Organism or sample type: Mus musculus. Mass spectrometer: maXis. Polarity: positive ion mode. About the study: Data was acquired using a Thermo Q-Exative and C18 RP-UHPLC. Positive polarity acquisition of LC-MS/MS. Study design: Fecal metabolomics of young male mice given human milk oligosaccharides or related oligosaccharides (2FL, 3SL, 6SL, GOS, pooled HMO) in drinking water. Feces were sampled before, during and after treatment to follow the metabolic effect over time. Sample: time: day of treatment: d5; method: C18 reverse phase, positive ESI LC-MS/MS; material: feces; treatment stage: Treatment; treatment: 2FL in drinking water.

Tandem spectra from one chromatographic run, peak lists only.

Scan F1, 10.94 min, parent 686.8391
186.1336=1.52
371.2621=1.11
380.2654=2.62
380.7671=1.09
389.2732=2.52
409.2883=2.65
438.3099=3.32
447.3156=2.78
467.3349=2.16
467.8346=1.17
496.3658=1.08
505.3589=2.69
525.3758=1.52
563.4066=2.08
667.8227=1.21
679.4932=2.35
680.5069=1.29
686.8395=100.00

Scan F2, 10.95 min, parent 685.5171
117.0972=40.26
380.2671=62.55
389.2728=68.22
409.2887=95.85
409.7835=53.43
438.3126=94.22
438.8123=72.88
447.3166=81.19
467.3331=100.00
467.8400=45.26
496.3625=49.58
505.3614=73.05
525.3819=40.93
554.4030=57.07
563.4073=42.11
621.4534=38.43
679.4943=62.72
680.5073=41.27

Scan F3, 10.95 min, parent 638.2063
117.0966=13.92
158.9743=14.32
215.1584=13.72
295.6794=14.51
318.2529=13.53
343.2312=13.53
386.8072=13.53
387.9223=15.30
454.7475=17.85
460.3394=16.27
504.3620=14.51
541.4128=16.47
570.8962=19.21
595.3915=20.19
607.8009=15.49
609.0464=14.12
627.5386=18.04
638.2034=100.00

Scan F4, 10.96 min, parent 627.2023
118.9833=13.70
158.9738=22.60
165.1134=13.70
179.1268=15.12
243.1788=16.72
271.0909=13.53
277.2233=12.46
409.2737=12.10
424.2942=13.34
453.8109=12.82
460.3241=11.92
547.3903=12.28
574.4153=17.97
583.9168=11.92
603.4467=13.17
624.4104=21.00
625.4184=14.06
627.2015=100.00

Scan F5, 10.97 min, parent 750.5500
186.1320=1.14
366.2478=1.15
389.2673=1.07
409.2838=1.72
417.2849=1.23
438.3105=2.47
447.3203=1.30
504.8507=1.45
524.3690=1.22
686.8466=1.55
687.1750=1.54
701.5159=1.58
701.8442=3.70
702.1857=4.83
702.5165=1.98
702.8489=2.58
707.7580=1.05
750.5504=100.00

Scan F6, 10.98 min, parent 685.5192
351.2433=43.75
371.2563=43.48
380.2639=37.83
380.7661=40.12
389.2728=63.21
409.2883=96.63
409.7925=43.62
438.3116=100.00
438.8118=54.88
447.3185=59.57
467.3352=78.77
467.8325=63.48
496.3558=81.74
505.3605=52.48
525.3779=71.28
563.4092=70.30
621.4527=57.45
679.4951=54.48

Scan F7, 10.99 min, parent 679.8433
117.0969=36.28
186.1333=52.93
233.1878=45.58
371.2578=50.10
380.2680=63.57
380.7671=45.75
389.2731=100.00
409.2897=84.86
438.3148=63.09
438.8132=39.43
447.3153=59.23
467.3352=87.01
496.3535=63.92
496.8641=51.27
505.3599=39.43
525.3776=79.54
525.8767=37.94
554.9061=36.94

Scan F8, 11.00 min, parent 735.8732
244.1809=1.45
395.2722=2.85
395.7765=2.33
409.2902=1.80
447.3199=1.63
467.3387=1.65
496.3503=2.76
511.3631=1.65
686.8383=8.26
687.1717=11.25
687.5051=8.28
687.8419=4.57
688.1710=3.70
716.1971=2.05
733.0151=1.82
733.2542=2.24
733.5312=1.58
735.8721=100.00

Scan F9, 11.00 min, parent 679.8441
117.0953=46.19
233.1892=37.06
342.2390=35.96
380.2690=43.33
380.7681=43.99
389.2681=46.19
409.2880=86.08
409.7888=37.33
438.3098=100.00
438.8129=35.69
447.3146=89.26
467.3348=57.91
467.8351=50.98
496.3553=58.98
496.8578=52.29
505.3623=63.48
525.8755=33.37
677.0020=42.09

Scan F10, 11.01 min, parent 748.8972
347.2157=21.97
388.2588=34.38
389.2675=27.73
409.2919=25.07
417.2847=33.62
446.8198=23.74
447.3148=22.57
467.3398=23.01
475.8367=22.57
496.3546=31.42
497.3482=25.81
505.3617=23.30
525.3882=25.51
701.5089=71.97
701.8460=100.00
702.1851=60.60
745.8719=31.27
746.1955=26.68

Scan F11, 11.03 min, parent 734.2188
157.1318=10.24
361.2426=7.73
380.2639=9.03
389.2697=9.31
395.2707=7.64
419.2892=8.11
424.2962=12.65
438.3087=7.78
453.3170=13.76
467.3369=7.69
511.3630=7.82
686.8351=100.00
687.1730=78.81
687.5060=67.87
687.8381=32.69
688.1822=17.42
730.8585=7.73
731.2040=8.57

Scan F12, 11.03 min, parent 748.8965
380.2639=42.80
388.2616=47.22
389.2706=57.42
417.2861=34.38
424.2927=46.34
446.3133=41.24
475.3259=50.10
505.3588=53.66
525.8808=43.24
562.4079=48.56
701.5145=100.00
701.8486=56.79
702.1852=53.86
702.5185=40.58
733.2606=33.25
745.2051=51.46
745.5254=43.90
745.8815=48.34

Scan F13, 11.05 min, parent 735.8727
172.1222=1.28
366.2448=1.21
424.2908=1.42
424.8020=1.24
447.3181=1.45
453.3204=1.57
467.3367=1.28
482.3388=1.76
563.4033=1.15
569.4079=1.27
569.9007=1.15
686.8358=4.49
687.1699=3.80
687.5074=5.55
687.8522=2.12
688.1722=1.75
733.5300=1.19
735.8732=100.00

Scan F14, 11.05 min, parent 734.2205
172.1168=19.41
395.2696=11.57
419.2855=10.65
424.2934=14.05
437.3028=11.37
467.8325=12.88
477.3366=10.59
482.3362=15.75
482.8394=14.71
505.3609=16.80
511.3671=12.48
679.4969=14.51
686.8372=100.00
687.1707=86.72
687.5105=55.81
687.8407=43.14
688.1747=15.55
709.5050=11.70

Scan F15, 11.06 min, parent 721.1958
117.0961=3.25
157.1295=2.94
255.1715=3.85
373.2623=3.35
380.2688=3.00
431.2968=2.97
505.3529=2.87
561.3864=3.41
621.4420=4.26
622.4400=3.22
665.4922=3.41
701.5051=4.96
701.8395=7.20
702.1758=7.58
702.5188=3.47
717.5524=2.94
718.7753=3.57
721.1954=100.00

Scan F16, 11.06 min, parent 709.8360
342.2332=5.16
373.2498=10.89
438.3036=6.80
592.4109=5.16
675.4690=5.04
686.8359=77.78
687.1747=100.00
687.5046=71.73
687.8376=56.49
688.1796=18.31
706.1880=16.11
706.5126=11.90
706.8515=15.36
707.1820=6.99
707.2847=5.47
707.5168=7.55
707.7601=7.87
708.0030=6.48

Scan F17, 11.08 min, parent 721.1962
402.2739=2.25
431.3033=2.56
433.3021=1.97
438.2990=2.18
447.3184=2.49
467.3340=2.51
496.3533=3.48
496.8690=2.21
505.3576=3.36
518.3716=2.19
549.3876=2.18
687.1667=2.14
701.5215=2.02
701.8439=3.52
702.1877=2.07
718.7669=2.96
719.2535=2.11
721.1953=100.00

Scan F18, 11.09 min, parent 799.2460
226.9653=4.89
352.2311=3.58
424.2888=5.18
686.8474=7.37
687.1683=10.71
687.5245=5.35
705.8498=3.88
706.1773=7.33
735.5455=5.01
735.8723=9.94
736.2030=5.10
750.5647=8.26
750.8824=10.20
751.2124=4.00
752.5391=3.75
779.5359=4.34
797.5698=3.84
799.2490=100.00

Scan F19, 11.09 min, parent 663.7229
143.0914=5.96
158.9739=6.67
362.9486=8.78
395.2701=11.06
409.2823=7.68
410.2789=5.88
417.9680=5.96
432.2991=13.02
432.7828=5.96
447.3183=6.12
563.8758=8.08
577.4292=6.43
583.4160=7.68
592.9112=7.68
621.4531=7.06
659.7939=6.20
661.8228=6.59
663.7255=100.00

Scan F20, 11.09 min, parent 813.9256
151.0955=9.10
157.1227=9.22
328.2275=8.54
483.8299=8.31
591.4384=8.20
647.5043=8.87
701.5144=12.25
721.5288=8.65
722.5264=11.69
735.8679=10.78
736.2230=11.80
736.8771=10.00
749.7314=9.33
769.8826=13.37
809.0842=9.33
809.3670=8.99
811.2808=9.55
813.9247=100.00

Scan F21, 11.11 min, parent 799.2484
206.1620=7.02
283.1395=4.56
377.2318=7.12
381.2670=4.46
433.3047=6.05
526.3691=5.48
577.3981=4.61
687.1714=5.18
687.5103=5.94
687.8561=7.79
735.5444=5.54
735.8799=7.38
736.2182=5.84
750.2208=5.13
750.5496=5.38
750.8874=8.10
796.5744=6.30
799.2512=100.00

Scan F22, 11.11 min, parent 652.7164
99.0858=8.62
108.0898=7.18
148.1122=7.09
231.0359=7.86
367.2360=11.78
405.2632=8.04
432.2973=7.28
439.2926=9.48
439.8077=8.43
446.8037=7.76
450.6527=8.04
475.3465=7.86
497.8539=7.37
554.3624=7.37
598.4461=7.57
637.9545=7.86
649.4709=8.43
652.7144=100.00

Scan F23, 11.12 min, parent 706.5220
99.0898=3.79
158.9690=2.65
215.1567=2.86
255.1685=2.56
389.2680=2.84
409.2924=3.87
438.3143=2.84
447.3141=3.87
467.3318=5.97
612.4426=3.11
612.9424=3.19
621.4554=3.74
680.5095=2.59
686.8398=9.55
687.1747=21.24
687.5040=6.87
687.8424=4.83
706.5199=100.00

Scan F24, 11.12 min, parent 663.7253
89.0626=10.28
391.9340=9.28
409.2838=17.79
431.3124=8.95
431.8121=17.46
447.3231=10.05
467.3264=10.28
516.3978=9.17
540.3887=12.38
540.8806=8.84
547.7078=9.06
569.4039=11.16
572.0731=12.60
585.3969=12.71
627.3091=10.28
628.4449=10.39
644.6149=9.61
663.7260=100.00

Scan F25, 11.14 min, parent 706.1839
115.0780=3.59
117.0986=2.93
157.1322=2.18
380.2637=2.69
438.3074=4.35
467.3274=5.24
504.3598=2.55
505.3638=2.99
526.3795=2.42
563.3978=3.17
583.9276=2.27
612.4523=2.99
680.5002=2.66
686.8343=9.02
687.1692=4.58
687.5084=7.66
703.2501=2.27
706.1849=100.00

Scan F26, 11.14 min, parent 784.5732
257.8391=1.91
381.2594=2.41
388.2588=2.19
405.2724=2.23
409.2779=2.17
433.2972=2.03
475.3338=3.57
555.3976=2.13
679.4839=2.33
721.2002=1.97
735.5427=3.47
735.8696=7.31
736.2068=5.62
736.5428=4.44
736.8709=3.04
743.5759=2.23
774.6748=2.82
784.5731=100.00

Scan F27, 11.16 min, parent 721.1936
380.2637=1.17
389.2744=1.29
402.2817=1.24
402.7794=1.24
409.2860=1.36
431.3019=1.43
433.2999=1.39
438.3120=1.58
448.3215=0.97
460.3234=1.20
467.3285=1.13
489.3422=1.34
491.3426=1.17
496.3606=1.25
505.3571=1.07
549.3859=1.24
665.4777=1.21
721.1954=100.00

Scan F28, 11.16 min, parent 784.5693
223.1500=2.32
438.8083=2.38
447.3282=2.72
497.3363=3.18
526.8697=2.63
533.3726=2.66
546.3776=2.32
582.4156=2.53
613.4370=2.76
706.1884=2.22
706.4980=2.28
720.8786=2.40
721.1790=2.30
735.5427=3.53
735.8660=7.86
736.2026=6.75
781.9163=2.28
784.5704=100.00

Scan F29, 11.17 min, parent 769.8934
329.2591=2.77
335.2230=2.95
373.2560=5.48
388.2843=3.46
405.2637=2.77
417.2855=3.83
453.3069=3.06
563.4026=2.63
628.4617=3.06
720.8555=10.69
721.1962=14.73
721.5293=13.38
721.8677=8.59
722.1983=5.03
722.8589=3.78
756.7454=3.09
767.1940=2.87
769.8947=100.00

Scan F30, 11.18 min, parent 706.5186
389.2687=1.30
409.2877=2.52
409.7831=2.15
438.3118=1.20
438.8104=1.67
447.3134=1.14
467.3337=2.55
496.3548=1.21
496.8593=1.48
505.3576=1.49
525.3780=1.34
563.4031=1.13
621.4532=1.33
679.4933=1.88
686.8345=1.31
687.1668=1.50
703.5140=1.24
706.5188=100.00

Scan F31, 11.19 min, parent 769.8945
158.9753=3.63
438.3080=2.98
446.3075=2.46
505.3485=4.19
533.8809=2.37
563.4095=3.22
705.5421=2.49
706.1802=4.34
706.8562=3.15
720.8658=8.95
721.1919=19.21
721.5276=13.10
721.8661=10.00
722.1962=3.92
737.5398=3.10
766.0948=2.58
767.5594=4.56
769.8964=100.00

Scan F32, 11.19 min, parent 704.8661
117.0965=54.35
186.1300=40.43
371.2644=39.36
380.2661=62.65
389.2717=83.20
409.2871=69.34
409.7888=47.29
438.3103=90.97
438.8135=46.02
447.3179=74.90
467.3288=56.69
467.8339=43.14
505.3600=66.41
554.3954=42.97
563.4038=66.94
621.4485=47.46
679.4921=100.00
702.5089=40.62

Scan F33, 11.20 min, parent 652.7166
119.0153=6.96
163.0119=8.11
188.1148=7.54
315.2017=8.97
322.1979=6.77
357.2477=6.87
381.2307=7.73
389.2648=7.73
409.2961=7.06
409.8111=11.74
462.3144=7.44
516.6927=7.35
525.3781=11.74
576.4158=8.01
649.7257=7.54
649.9132=9.16
650.2122=8.69
652.7157=100.00

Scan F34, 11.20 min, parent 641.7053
115.0774=16.61
163.0081=15.38
233.1096=11.80
325.2281=12.12
343.2408=12.58
376.9266=12.12
389.2759=12.58
437.3100=11.96
490.3355=19.42
511.8598=15.38
598.9110=11.80
605.4279=13.97
609.5430=16.61
620.4297=12.27
624.1839=13.67
638.3641=12.27
639.4294=13.82
641.7106=100.00

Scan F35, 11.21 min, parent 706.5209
117.0973=1.08
351.2435=1.58
380.2674=0.97
389.2710=0.95
409.2872=2.04
438.3131=1.78
447.3149=1.42
467.3322=2.06
487.3443=0.97
496.3548=1.14
505.3604=1.50
516.3656=0.97
525.3729=1.26
554.3989=1.10
563.4071=1.39
621.4529=1.33
679.4998=1.05
706.5214=100.00

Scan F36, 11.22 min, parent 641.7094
117.1018=10.28
124.0894=8.76
140.9757=9.52
185.9077=9.39
327.2473=10.53
361.2465=9.64
373.2465=15.99
391.2608=8.88
460.3282=11.04
460.8335=13.96
490.3320=10.53
550.7261=9.52
554.9423=9.14
598.4357=13.07
608.2115=9.01
623.4059=9.01
639.3725=12.70
641.7097=100.00

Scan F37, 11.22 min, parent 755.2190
233.0191=3.34
366.2475=3.13
380.2583=5.65
438.3124=5.49
453.8188=4.63
540.3882=3.62
612.4485=3.31
651.4578=3.22
706.1914=9.20
706.5212=19.97
706.8536=25.59
707.1938=10.61
707.5211=9.42
707.8591=3.90
709.5052=3.44
735.5259=3.81
736.2088=3.50
755.2200=100.00

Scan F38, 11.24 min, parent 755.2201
117.0966=3.29
376.2596=3.53
424.2935=4.34
437.3173=2.95
438.3104=2.61
466.3330=2.76
467.3382=3.05
467.8366=3.13
482.3357=8.53
482.8376=3.45
569.4062=2.69
706.1832=13.48
706.5171=15.48
706.8501=19.53
707.1775=8.18
707.5137=4.37
721.1904=3.00
755.2205=100.00

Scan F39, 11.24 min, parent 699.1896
175.1407=36.47
186.1346=44.95
313.2173=36.47
351.2406=48.93
380.2657=82.76
389.2687=52.59
409.2892=63.33
409.7887=39.14
438.3059=80.42
447.3143=61.87
467.3340=100.00
467.8385=40.31
496.3536=67.82
496.8546=39.97
525.3836=49.58
554.3977=46.44
583.4163=47.75
621.4490=44.43

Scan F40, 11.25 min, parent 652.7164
131.0789=15.16
217.1042=15.82
226.9620=15.60
315.1965=18.68
319.2101=19.34
338.7148=15.16
360.2303=16.48
460.3294=16.48
467.3235=21.75
467.8411=22.19
468.8091=15.16
496.3589=17.14
525.3990=19.12
554.4172=15.60
622.7797=16.70
643.2714=19.12
648.8652=16.04
652.7126=100.00

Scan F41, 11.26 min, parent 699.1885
175.1408=88.28
186.1292=39.40
215.1567=45.46
313.2156=39.18
351.2427=73.14
380.2590=67.87
389.2682=69.48
409.2858=100.00
438.3074=92.92
438.8063=90.53
447.3136=79.20
467.3349=87.45
467.8343=43.85
496.3495=85.06
505.3548=65.67
524.3605=41.02
525.8729=62.01
554.3972=50.29

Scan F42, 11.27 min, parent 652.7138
117.0926=11.83
137.1165=12.00
150.0264=11.17
191.7775=12.34
289.7017=13.83
315.2024=22.67
363.9664=12.00
432.3177=13.50
438.3112=21.50
440.2988=13.00
455.6563=11.66
496.3563=11.50
496.4545=12.67
527.3402=11.33
555.3793=11.50
556.8753=11.50
650.4575=11.66
652.7114=100.00

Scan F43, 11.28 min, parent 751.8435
172.1141=10.50
175.1488=6.95
361.2361=8.80
395.2672=7.16
425.2890=7.43
453.8202=7.71
467.3303=8.86
525.8741=9.30
535.3800=7.11
569.8943=8.20
706.1787=66.65
706.5182=100.00
706.7907=8.91
706.8519=63.53
707.1840=27.17
707.5187=13.89
750.2164=13.56
750.2928=6.95

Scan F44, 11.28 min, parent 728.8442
410.9497=5.18
553.8723=5.12
706.1819=100.00
706.5182=96.29
706.8519=94.04
707.1817=43.26
707.5195=15.72
707.5699=5.91
707.8454=7.19
714.5297=5.73
724.9457=6.70
725.1935=7.13
725.3104=5.67
725.5256=13.53
725.7739=8.29
725.8561=6.22
726.1971=8.72
726.8677=6.58

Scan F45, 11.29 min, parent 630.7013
221.0876=18.36
259.1807=17.81
292.1873=18.09
361.1691=19.74
366.2532=17.81
374.2617=20.29
400.2679=19.19
417.2891=20.29
417.7887=18.36
475.3186=18.09
509.0422=24.12
512.9114=18.64
552.4088=18.09
554.3730=18.36
570.3970=20.29
613.2881=22.47
623.0702=22.47
630.6996=100.00

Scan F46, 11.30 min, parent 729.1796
221.0117=6.03
692.6884=5.62
701.5643=7.27
706.1832=81.84
706.5167=100.00
706.6875=6.74
706.8512=55.96
707.1050=6.50
707.1857=16.78
707.5118=11.88
707.8489=7.98
710.9973=7.92
725.5301=7.86
725.8543=12.29
726.0043=7.98
726.1903=12.94
726.5423=5.79
727.1880=7.03

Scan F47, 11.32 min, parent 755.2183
147.1042=1.58
361.2319=1.75
395.2679=3.55
409.2914=1.53
424.2895=4.14
438.3117=3.31
447.3151=2.01
453.3212=1.53
460.3334=1.62
511.8660=1.50
512.3536=1.53
539.3684=1.84
706.1841=5.78
706.5215=10.07
706.8499=11.11
707.1876=3.51
707.5178=3.01
755.2181=100.00

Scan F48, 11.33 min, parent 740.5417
117.0986=7.31
150.0996=5.55
175.1402=4.49
331.2310=3.20
375.2603=3.23
409.2895=4.22
431.2891=4.11
437.2992=3.42
489.3562=4.15
509.3566=3.92
518.8657=7.50
576.4180=4.57
679.5007=3.73
721.1916=4.53
726.5154=3.23
736.1764=3.42
737.2675=4.68
740.5410=100.00

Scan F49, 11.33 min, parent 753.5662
337.2221=14.54
357.2455=13.16
361.2333=11.71
389.2701=14.16
395.2695=14.92
409.2878=17.68
482.3383=13.01
511.3575=12.62
540.8851=16.37
545.3810=12.93
598.9316=14.23
706.1861=90.67
706.5167=100.00
706.8526=65.62
707.1872=49.34
707.5054=20.89
707.8566=21.50
710.5154=12.93

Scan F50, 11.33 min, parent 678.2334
158.0972=8.61
330.2101=8.40
350.2365=8.61
364.2588=8.29
411.9380=8.07
433.2982=8.29
446.3018=12.27
482.8402=8.29
494.6537=8.29
496.3441=9.47
516.8543=8.83
534.8839=8.72
555.4036=8.07
641.4406=11.63
644.2329=8.07
649.3089=9.26
660.8181=8.29
678.2284=100.00

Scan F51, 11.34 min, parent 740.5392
102.1118=1.78
175.1408=2.11
215.1515=2.43
402.2748=1.73
402.7701=2.08
403.2861=1.81
431.2954=3.01
460.3235=2.02
554.9037=1.90
574.9143=2.41
665.4905=2.25
702.4954=2.01
721.2029=2.31
736.5036=2.15
736.7717=1.92
737.2747=2.47
737.5303=2.45
740.5384=100.00

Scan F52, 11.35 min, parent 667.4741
158.9754=18.66
247.8522=19.89
393.2631=20.14
401.2740=18.17
421.9674=18.91
446.3060=24.57
460.3252=18.66
463.3131=18.66
478.3240=19.40
488.0206=19.40
499.3414=17.93
540.3864=27.01
541.3723=21.36
545.4048=18.91
569.3947=37.58
630.9491=18.66
665.6495=17.93
667.4692=100.00

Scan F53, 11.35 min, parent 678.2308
101.0958=17.45
205.1312=14.98
345.7271=13.92
402.2862=12.70
412.3042=13.04
464.8677=13.04
473.1770=15.87
475.8229=20.45
504.8473=13.92
577.9005=13.92
592.8375=13.92
641.6957=13.40
643.4747=13.04
647.9003=14.28
657.9833=13.04
663.4714=13.76
675.2272=15.52
678.2350=100.00

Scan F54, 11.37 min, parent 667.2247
158.9726=14.53
226.9579=19.56
372.8603=7.45
424.8064=8.61
425.9544=7.26
426.9685=7.89
468.8152=7.62
495.8486=7.53
541.3713=9.69
548.3774=13.72
555.8879=8.70
584.4164=7.18
613.4008=7.62
621.4476=7.26
631.1975=7.26
664.2143=8.34
664.4769=14.71
667.2231=100.00

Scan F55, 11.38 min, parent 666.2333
89.0619=13.12
177.1175=22.66
226.9572=22.49
242.9877=13.46
255.0673=19.76
331.2216=13.62
364.1062=12.78
418.2853=13.29
424.2985=22.66
435.9705=12.44
495.3382=12.78
555.3790=16.02
613.4401=13.12
652.4626=21.46
652.5840=13.12
663.2003=14.31
663.7108=12.78
666.2354=100.00

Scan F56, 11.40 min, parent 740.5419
117.0959=1.53
186.1347=2.54
380.2581=2.08
389.2764=1.69
431.2930=1.61
447.3160=1.78
467.8267=2.35
489.3486=1.31
525.3781=1.89
554.8997=2.01
605.4398=1.55
680.4960=1.47
723.5209=1.55
725.7720=1.39
726.0029=1.29
736.7772=1.91
737.5400=1.90
740.5422=100.00

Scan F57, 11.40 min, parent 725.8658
115.0803=4.02
380.2586=3.01
389.2732=2.66
438.3065=5.42
438.8116=2.45
466.3205=2.47
467.3340=5.58
496.3488=3.41
496.8529=3.56
554.3887=2.38
583.4260=2.38
679.4835=2.93
706.1833=7.39
706.5125=6.92
706.8460=6.26
707.2056=2.57
724.2690=2.68
725.8630=100.00

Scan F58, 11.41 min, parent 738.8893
313.2140=67.63
389.2692=74.27
402.2788=82.37
409.2809=83.45
431.3004=54.39
447.3180=55.52
460.3186=88.62
460.8183=54.05
467.3291=60.64
489.3488=88.62
525.3790=65.43
549.3961=51.12
665.4774=74.27
666.4753=50.73
679.4954=91.89
735.8679=60.64
736.7705=80.86
737.0216=100.00

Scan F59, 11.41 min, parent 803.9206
175.1622=8.32
410.2686=9.07
439.2929=11.99
468.8294=8.86
526.3772=8.53
571.8562=8.64
667.2115=9.61
739.8599=11.88
754.8890=15.66
755.2216=41.27
755.5555=22.58
755.8914=10.04
756.2142=10.80
756.5956=9.18
769.7617=10.04
791.8424=8.32
801.5916=11.01
803.9156=100.00

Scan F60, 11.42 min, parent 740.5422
117.0954=2.54
344.2357=1.56
373.2618=1.81
402.2760=2.59
431.2978=2.02
447.3122=1.61
460.3222=2.17
460.8163=1.68
467.3289=2.90
467.8342=1.76
489.3400=1.85
491.3401=1.65
505.3567=1.94
517.3568=1.62
518.3651=2.26
554.3988=1.59
737.5361=2.62
740.5430=100.00

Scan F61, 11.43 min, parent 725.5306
175.1427=2.62
389.2734=3.10
409.2853=3.09
438.3101=3.71
447.3134=3.01
467.3284=5.72
467.8426=2.71
496.3586=3.18
505.3590=3.21
525.3732=2.63
554.9037=2.59
563.4129=2.52
679.4970=4.18
689.2331=3.26
689.4815=2.96
706.5358=2.60
724.0249=3.21
725.5319=100.00

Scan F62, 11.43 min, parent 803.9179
165.1049=5.61
248.8461=5.81
344.2317=5.35
438.8113=8.16
469.3246=5.42
497.3414=6.66
526.8820=8.94
555.3871=6.66
642.9521=8.62
729.5410=8.55
740.5261=9.20
755.2183=13.84
755.5416=19.13
755.8873=11.36
755.9361=7.12
756.5921=5.87
756.8810=7.12
803.9169=100.00

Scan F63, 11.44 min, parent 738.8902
175.1398=67.63
186.1331=54.69
375.2573=45.29
380.2651=100.00
409.2856=58.54
431.8004=79.69
433.2970=62.35
438.3110=50.00
460.8259=70.31
489.3468=71.78
505.3595=45.29
525.3797=46.75
525.8787=66.16
612.4443=47.95
665.5031=49.12
736.7695=53.52
737.0250=46.17
737.2570=44.41

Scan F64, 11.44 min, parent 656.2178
212.1641=10.20
255.1672=16.86
272.0099=11.05
311.1309=10.62
395.2647=14.02
397.2711=11.47
438.8030=10.34
447.2974=14.59
474.0044=10.48
474.6618=12.18
490.3358=27.90
490.8486=10.20
569.8802=10.62
575.0839=11.19
585.2545=10.34
607.6601=10.76
640.4543=11.33
656.2162=100.00

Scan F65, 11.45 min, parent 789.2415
117.0980=4.89
389.2686=3.41
419.2766=2.75
518.8547=3.37
569.4111=2.85
621.4400=3.06
666.4321=2.72
703.7542=2.82
726.2068=3.44
735.5278=3.06
740.2083=17.10
740.5421=12.62
740.8705=17.24
741.0355=2.79
741.2184=12.70
741.5424=5.71
787.0688=3.54
789.2419=100.00

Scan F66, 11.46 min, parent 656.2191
133.0962=6.21
186.0292=5.67
291.2237=5.67
351.2348=6.21
363.2053=5.82
381.2655=6.21
383.1933=5.75
405.2679=8.23
409.3000=6.13
460.3244=5.75
467.3186=5.90
496.8411=5.82
527.7043=5.90
549.3911=6.29
554.8986=7.53
568.4154=5.75
584.9238=5.98
656.2181=100.00

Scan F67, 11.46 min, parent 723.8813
117.0982=59.03
331.2321=41.72
342.2349=59.52
351.2431=61.82
380.2625=95.95
389.2754=60.79
409.2893=100.00
409.7920=44.53
438.3129=60.55
447.3165=70.21
448.3137=45.29
467.3346=61.08
467.8343=77.10
496.3584=52.44
496.8569=51.42
505.3606=70.75
525.3785=68.70
612.4371=39.70

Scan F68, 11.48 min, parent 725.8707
117.0974=2.28
313.2161=1.53
351.2451=1.62
389.2715=2.11
409.2867=1.99
409.7902=1.58
438.3103=3.71
447.3194=3.16
467.3337=4.01
467.8334=2.15
496.3581=1.98
496.8560=3.08
505.3618=1.98
554.4043=1.68
621.4495=2.23
679.4952=1.60
706.5242=1.79
725.8702=100.00

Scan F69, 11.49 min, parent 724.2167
117.0949=63.04
175.1415=41.48
331.2249=51.27
351.2441=45.21
380.2619=60.64
389.2728=65.19
409.2871=85.89
438.3120=100.00
447.3173=54.79
467.3374=77.10
467.8358=43.63
496.3564=54.00
505.3603=65.19
525.3837=66.16
563.4067=60.84
583.4288=44.82
621.4576=57.71
679.4949=73.97

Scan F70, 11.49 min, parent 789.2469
101.0986=3.33
157.1347=3.96
175.1402=4.29
233.1853=3.83
496.3575=5.21
504.4228=3.38
525.8756=3.63
562.3928=4.71
563.4097=4.33
725.8752=5.29
736.9091=3.54
740.2088=9.54
740.5446=20.20
740.8833=19.37
741.2107=9.67
741.5350=4.71
786.2481=3.79
789.2471=100.00

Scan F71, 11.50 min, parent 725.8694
117.0977=1.20
351.7460=0.97
380.2675=2.54
389.2713=2.68
409.2906=1.67
438.3111=2.17
438.8151=1.19
447.3159=1.52
467.3316=2.65
496.3560=1.41
496.8593=1.79
505.3618=1.46
525.3802=1.44
525.8766=1.20
564.4122=0.96
621.4475=1.05
679.4938=2.13
725.8687=100.00

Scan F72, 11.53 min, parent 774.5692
175.1443=4.16
303.1951=4.04
380.2719=4.16
380.7646=3.92
482.3472=5.83
496.3507=5.34
505.3545=3.71
511.3651=4.00
511.8651=5.91
553.4210=4.08
725.5347=16.76
725.8721=27.56
726.2012=40.33
726.5350=9.79
726.8725=6.73
740.2031=4.16
770.0291=3.79
774.5680=100.00

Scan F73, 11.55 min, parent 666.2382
117.1033=68.40
158.9716=38.00
226.9670=47.58
380.7657=35.59
382.2427=28.39
383.2525=27.20
429.9503=28.39
437.1985=33.20
496.3527=34.80
525.8857=39.20
556.8731=30.81
584.4487=27.20
612.6317=29.59
640.3055=29.99
643.4332=28.39
663.4789=46.39
663.9621=44.00
666.2419=100.00

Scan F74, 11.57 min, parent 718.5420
175.1396=32.18
255.1739=37.45
273.2114=28.00
351.7447=48.73
371.2603=38.18
380.2656=62.89
389.2683=52.20
409.2866=52.34
409.7921=29.27
438.3111=85.11
438.8150=42.19
447.3186=54.74
467.3331=100.00
496.3565=35.82
496.8548=28.37
525.3752=30.18
554.3980=36.72
583.9193=26.73
